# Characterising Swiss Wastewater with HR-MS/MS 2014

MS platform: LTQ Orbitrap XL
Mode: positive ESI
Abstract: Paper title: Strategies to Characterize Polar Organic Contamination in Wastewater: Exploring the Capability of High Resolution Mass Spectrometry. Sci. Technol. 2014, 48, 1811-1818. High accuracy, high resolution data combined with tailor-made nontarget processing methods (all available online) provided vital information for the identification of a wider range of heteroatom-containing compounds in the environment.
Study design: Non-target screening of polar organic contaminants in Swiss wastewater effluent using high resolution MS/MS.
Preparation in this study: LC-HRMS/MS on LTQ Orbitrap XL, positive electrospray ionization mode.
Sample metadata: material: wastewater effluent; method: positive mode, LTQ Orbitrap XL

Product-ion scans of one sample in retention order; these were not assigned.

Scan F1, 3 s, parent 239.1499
>15%	181.984; 195.049; 206.917; 220.936
<15%	71.943; 165.902; 170.922; 182.947; 193.045; 196.945; 221.935

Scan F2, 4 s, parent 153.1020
>15%	83.952; 110.926; 120.960; 134.962
<15%	70.093; 90.113; 94.115; 111.943; 124.963; 135.936

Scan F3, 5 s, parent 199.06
>15%	96.968; 124.957; 125.926; 127.893; 135.001; 141.844; 143.045; 157.011; 166.868; 171.075; 180.901
<15%	110.964; 116.938; 123.112; 139.039; 141.086; 154.992; 163.019; 181.956

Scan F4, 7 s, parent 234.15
>15%	148.029; 206.130; 216.103; 216.946
<15%	146.046; 160.026; 162.196; 174.124; 175.886; 199.015

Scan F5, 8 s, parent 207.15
>15%	71.897; 129.066; 133.042; 145.051; 150.907; 162.072; 164.963; 174.912; 188.962; 189.862
<15%	101.013; 106.849; 118.999; 137.041; 147.017; 160.958; 171.209; 179.052; 191.919

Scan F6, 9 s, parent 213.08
>15%	71.911; 78.075; 87.995; 152.877; 167.010; 170.102; 171.056; 176.923; 180.824; 184.919; 194.993; 196.055
<15%	114.029; 118.917; 132.844; 134.845; 163.991; 183.121

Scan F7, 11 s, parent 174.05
>15%	131.937; 141.826; 157.056
<15%	117.913; 145.053; 145.901; 155.966; 158.862; 159.961

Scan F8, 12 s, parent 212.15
>15%	163.045; 169.955; 194.003; 194.903
<15%	133.963; 152.137; 155.908; 166.165; 179.944; 184.133

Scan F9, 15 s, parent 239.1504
>15%	170.966; 182.009; 194.993; 206.945; 220.939
<15%	71.962; 78.057; 178.884; 197.109; 221.955

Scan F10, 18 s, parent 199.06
>15%	124.832; 125.984; 127.889; 134.960; 138.963; 166.829; 181.053; 181.980
<15%	74.026; 95.028; 111.072; 120.871; 139.901; 142.050; 143.039; 152.945; 157.078; 162.851; 163.858; 170.953

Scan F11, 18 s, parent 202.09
>15%	145.890; 184.897
<15%	124.014; 131.905; 142.037; 169.855; 174.046; 183.952

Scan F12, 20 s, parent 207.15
>15%	71.900; 88.946; 133.002; 144.947; 150.930; 161.015; 165.020; 174.861; 188.995; 189.988
<15%	106.853; 129.011; 137.057; 146.909; 162.004; 163.185; 171.036; 179.070

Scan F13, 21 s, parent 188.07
>15%	145.907; 155.877; 159.978; 169.971; 170.969
<15%	122.893; 127.860; 153.098; 173.057

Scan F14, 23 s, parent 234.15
>15%	145.987; 147.891; 160.019; 206.137; 216.040; 216.936
<15%	119.860; 175.144; 175.961; 188.098; 201.912

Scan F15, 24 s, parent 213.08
>15%	71.935; 78.004; 87.958; 131.045; 167.011; 171.049; 177.006; 180.876; 184.982; 194.977; 196.149
<15%	82.941; 123.009; 126.913; 129.001; 134.847; 140.965; 153.175; 157.003; 163.205; 170.200; 179.031; 179.799; 183.070

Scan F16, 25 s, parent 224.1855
>15%	169.985; 184.044; 207.776; 209.092
<15%	142.023; 148.149; 179.930

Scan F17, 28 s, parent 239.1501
>15%	170.935; 181.966; 195.037; 206.871; 220.968
<15%	133.019; 196.965; 221.867

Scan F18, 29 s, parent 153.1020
>15%	120.889; 125.002; 135.926
<15%	94.917; 96.877

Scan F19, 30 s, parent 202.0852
>15%	145.848; 184.933
<15%	123.860; 131.898; 142.057; 169.981; 174.047; 184.071

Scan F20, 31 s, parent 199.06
>15%	125.982; 127.974; 134.913; 141.960; 142.944; 152.972; 166.829; 171.089; 180.954
<15%	74.007; 111.067; 116.844; 124.996; 137.978; 138.892; 155.132; 156.988; 162.801; 181.908

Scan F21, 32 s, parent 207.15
>15%	71.925; 88.938; 132.893; 144.970; 147.170; 150.930; 164.954; 174.918; 179.047; 188.963; 189.895
<15%	128.904; 131.893; 137.035; 148.977; 160.850; 163.971; 177.976

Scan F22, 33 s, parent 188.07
>15%	145.952; 170.016; 170.944
<15%	131.998; 142.040; 160.075; 172.905

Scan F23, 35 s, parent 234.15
>15%	147.973; 159.934; 206.105; 216.942
<15%	146.102; 175.054; 176.146; 178.072; 188.120; 215.793

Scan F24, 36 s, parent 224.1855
>15%	141.922; 169.922; 183.974; 208.985
<15%	147.930; 208.068

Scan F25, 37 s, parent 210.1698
>15%	162.910; 169.970; 180.008; 193.939; 194.949
<15%	126.045; 152.049; 156.013; 177.076; 184.038

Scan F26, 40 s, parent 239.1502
>15%	181.979; 194.957; 206.876; 221.011
<15%	71.930; 170.946; 193.056; 196.876; 211.198; 221.916; 224.941

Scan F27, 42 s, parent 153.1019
>15%	83.909; 108.988; 135.008; 135.959
<15%	69.034; 97.027; 111.083; 125.045; 138.080

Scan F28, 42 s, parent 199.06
>15%	125.882; 127.926; 154.819; 170.787; 181.053
<15%	98.879; 124.916; 134.938; 142.054; 142.924; 156.014; 156.920; 166.798; 168.962

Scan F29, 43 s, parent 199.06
>15%	84.959; 114.955; 142.950
<15%	55.040; 73.083; 124.939; 126.092; 143.066; 160.183; 160.961

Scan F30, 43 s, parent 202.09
>15%	145.883; 166.023; 169.885; 184.049; 184.859
<15%	131.915; 173.862

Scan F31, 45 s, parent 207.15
>15%	71.966; 88.953; 101.970; 132.947; 145.069; 145.942; 151.094; 165.039; 188.921; 189.910
<15%	120.049; 129.126; 132.174; 137.069; 138.983; 142.910; 146.990; 149.977; 160.968; 162.004; 163.089; 171.089; 178.064

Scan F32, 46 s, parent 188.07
>15%	145.929; 159.929; 169.898; 171.019
<15%	128.012; 155.910; 173.091

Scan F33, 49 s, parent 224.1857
>15%	157.981; 169.893; 184.020; 207.894
<15%	127.001; 136.105; 140.051; 141.896; 165.982; 179.873; 181.920; 198.103; 209.188

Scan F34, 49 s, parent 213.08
>15%	78.043; 123.065; 152.856; 166.952; 170.903; 180.793; 194.962; 195.849
<15%	80.869; 88.021; 127.007; 143.048; 144.938; 166.155; 170.140; 176.879; 185.130

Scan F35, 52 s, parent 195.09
>15%	126.901; 131.955; 132.952; 137.908; 151.019; 176.912; 177.808
<15%	88.930; 123.860; 149.035; 149.878; 152.009; 153.023

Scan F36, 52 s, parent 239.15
>15%	149.059; 181.981; 195.040; 206.842; 220.940; 221.999
<15%	71.983; 90.947; 127.045; 170.914; 179.815; 180.795; 193.001; 194.065; 202.883; 224.858

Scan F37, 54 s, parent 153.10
>15%	106.969; 109.058; 121.020; 123.003; 123.959; 124.887; 134.970; 136.022
<15%	95.039; 108.028; 109.875

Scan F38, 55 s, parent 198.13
>15%	81.871; 84.887; 113.911; 127.976; 152.958; 154.927; 170.054; 179.910; 180.853
<15%	71.021; 111.874; 123.897; 125.006; 130.068; 150.942; 151.981; 165.928

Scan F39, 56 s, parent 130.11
>15%	85.015; 88.004; 111.892; 112.884
<15%	101.967

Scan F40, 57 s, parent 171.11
>15%	71.890; 88.861; 139.937; 152.886; 153.919
<15%	110.910; 126.852; 138.908; 141.027

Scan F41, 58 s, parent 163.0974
>15%	95.011; 96.859; 102.896; 119.844; 120.979; 121.927; 132.935; 147.882
<15%	93.932; 101.995; 105.913; 122.943; 134.966; 135.921; 137.833; 146.981

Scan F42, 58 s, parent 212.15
>15%	141.917; 152.819; 169.943; 194.064; 194.949
<15%	70.890; 107.908; 137.971; 141.032; 165.895; 168.908; 184.112

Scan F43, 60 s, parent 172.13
>15%	127.892; 153.978; 154.924
<15%	88.935; 89.973; 114.008; 126.002; 126.831; 129.021; 143.972

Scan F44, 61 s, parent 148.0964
>15%	58.034; 86.108; 87.942; 106.944; 112.935; 122.003; 131.947; 133.022; 140.158
<15%	69.944; 71.973; 79.956; 93.890; 105.944; 114.100; 119.036; 122.949

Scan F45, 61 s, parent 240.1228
>15%	157.926; 178.006; 181.942; 182.818; 185.942; 199.928; 223.999; 224.932
<15%	113.030; 130.092; 141.974; 148.914; 151.983; 155.079; 155.953; 172.065; 183.898; 195.932; 196.994; 197.979

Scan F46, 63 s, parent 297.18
>15%	129.965; 165.980; 237.801; 250.805; 279.036; 279.912
<15%	132.069; 140.029; 141.087; 164.966; 182.984; 207.026; 236.971; 252.924; 258.308; 258.992; 261.031

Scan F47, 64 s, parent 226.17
>15%	169.967; 179.861; 183.998
<15%	140.909; 141.964; 166.842; 193.968; 207.930; 208.960

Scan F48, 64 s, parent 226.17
>15%	139.976; 149.972
<15%	142.072; 170.104; 184.119

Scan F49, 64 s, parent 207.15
>15%	102.024; 133.030; 136.078; 146.069; 147.872; 150.898; 162.083; 164.072; 164.953; 179.041; 188.928; 189.976
<15%	87.906; 88.973; 108.883; 120.042; 122.004; 124.961; 128.980; 132.001; 134.915; 137.049; 142.900; 145.063; 149.993; 162.875; 177.936; 192.147

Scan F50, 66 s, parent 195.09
>15%	126.916; 132.947; 137.873; 150.937; 175.094; 176.942; 177.970
<15%	89.019; 98.028; 98.914; 109.937; 121.022; 123.879; 124.952; 130.888; 131.956; 134.035; 135.010; 135.931; 139.083; 149.047; 149.923; 152.029; 157.032; 158.961; 163.932; 166.038; 166.991

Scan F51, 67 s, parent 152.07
>15%	107.999; 109.852; 120.970; 133.988; 134.865
<15%	79.943; 86.057; 107.011; 109.029; 110.851; 121.931; 122.918; 123.859
